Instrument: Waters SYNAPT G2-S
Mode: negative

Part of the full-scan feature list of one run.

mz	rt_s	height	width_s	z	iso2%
876.313	41	3.0e2	4	-	-
209.030	42	4.5e3	3	-	-
111.019	42	4.3e3	4	-	-
173.056	42	3.7e3	4	-	-
146.045	42	2.8e3	4	-	-
369.104	42	2.6e3	4	-	-
273.028	42	2.6e3	4	-	-
177.040	42	2.4e3	7	-	-
541.137	42	2.3e3	4	-	-
159.029	42	2.3e3	5	-	-
106.980	42	2.0e3	4	-	-
158.045	42	1.3e3	3	-	-
253.050	42	1.0e3	3	-	-
116.035	42	9.3e2	6	-	-
113.024	42	8.0e2	5	-	-
173.092	42	7.9e2	4	-	-
747.268	42	7.6e2	4	-	-
225.051	42	4.8e2	6	-	-
295.060	43	3.2e3	4	-	-
351.098	43	3.1e3	5	-	-
322.044	43	1.8e3	4	-	-
236.060	43	1.6e3	4	-	-
254.033	43	1.3e3	8	-	-
243.017	43	8.7e2	5	-	-
248.023	43	7.5e2	5	-	-
204.033	43	6.1e2	6	-	-
115.040	43	3.5e2	5	-	-
144.067	43	2.8e2	7	-	-
188.056	44	1.3e3	5	-	-
252.054	44	1.1e3	6	-	-
234.991	44	6.4e2	7	-	-
178.017	44	4.8e2	6	-	-
311.037	44	3.4e2	8	-	-
435.958	46	2.9e3	5	1	-
187.072	46	2.6e3	5	-	-
130.022	46	2.5e3	9	-	-
191.419	46	9.6e2	9	-	-
111.246	46	9.1e2	7	-	-
191.241	46	7.6e2	5	-	-
191.488	46	4.1e2	5	-	-
235.040	47	1.8e3	6	-	-
111.252	47	1.4e3	7	-	-
191.399	47	1.3e3	5	-	-
111.240	47	1.1e3	3	-	-
331.126	47	9.7e2	3	-	-
111.219	47	9.2e2	5	-	-
191.436	47	7.9e2	6	-	-
1182.352	48	1.4e3	4	-	-
310.969	48	1.2e3	8	-	-
283.007	48	8.9e2	3	-	-
152.986	48	7.5e2	7	-	-
540.955	48	6.6e2	6	-	-
1087.290	48	5.5e2	4	-	-
637.014	48	3.6e2	5	-	-
428.044	49	3.9e3	4	-	-
103.039	49	1.9e3	4	-	-
208.028	49	1.4e3	7	-	-
220.976	49	8.7e2	7	-	-
489.072	49	8.5e2	4	-	-
505.046	49	6.1e2	4	-	-
391.033	49	5.8e2	8	-	-
346.072	49	5.5e2	4	-	-
464.967	49	5.1e2	7	-	-
359.157	49	3.7e2	10	-	-
390.034	49	3.4e2	8	-	-
314.099	49	2.4e2	7	-	-
127.039	50	2.5e3	4	-	-
271.057	50	1.5e3	4	-	-
317.048	50	9.5e2	3	-	-
251.077	50	9.1e2	4	-	-
267.108	50	8.5e2	6	-	-
111.045	50	7.5e2	6	-	-
163.061	50	4.6e2	5	-	-
355.035	50	4.4e2	4	-	-
169.013	50	3.1e2	6	-	-
213.005	50	3.1e2	6	-	-
227.067	50	2.5e2	6	-	-
173.057	51	2.3e3	4	-	-
174.041	51	2.2e3	5	-	-
112.040	51	1.6e3	3	-	-
290.088	51	1.5e3	5	-	-
195.051	51	1.1e3	5	-	-
158.045	51	8.2e2	6	-	-
206.971	51	7.8e2	4	-	-
110.024	51	7.4e2	4	-	-
200.057	51	7.4e2	4	-	-
203.066	51	7.2e2	5	-	-
249.059	51	3.8e2	9	-	-
187.071	52	2.4e3	4	-	-
130.050	52	2.0e3	4	-	-
256.093	52	2.0e3	4	-	-
145.025	52	2.0e3	4	-	-
297.118	52	1.9e3	4	-	-
690.212	52	1.2e3	5	-	-
204.087	52	1.2e3	4	-	-
111.020	52	1.1e3	4	-	-
359.047	52	1.1e3	5	-	-
216.050	52	5.8e2	5	-	-
337.076	52	5.6e2	5	-	-
221.028	52	3.4e2	7	-	-
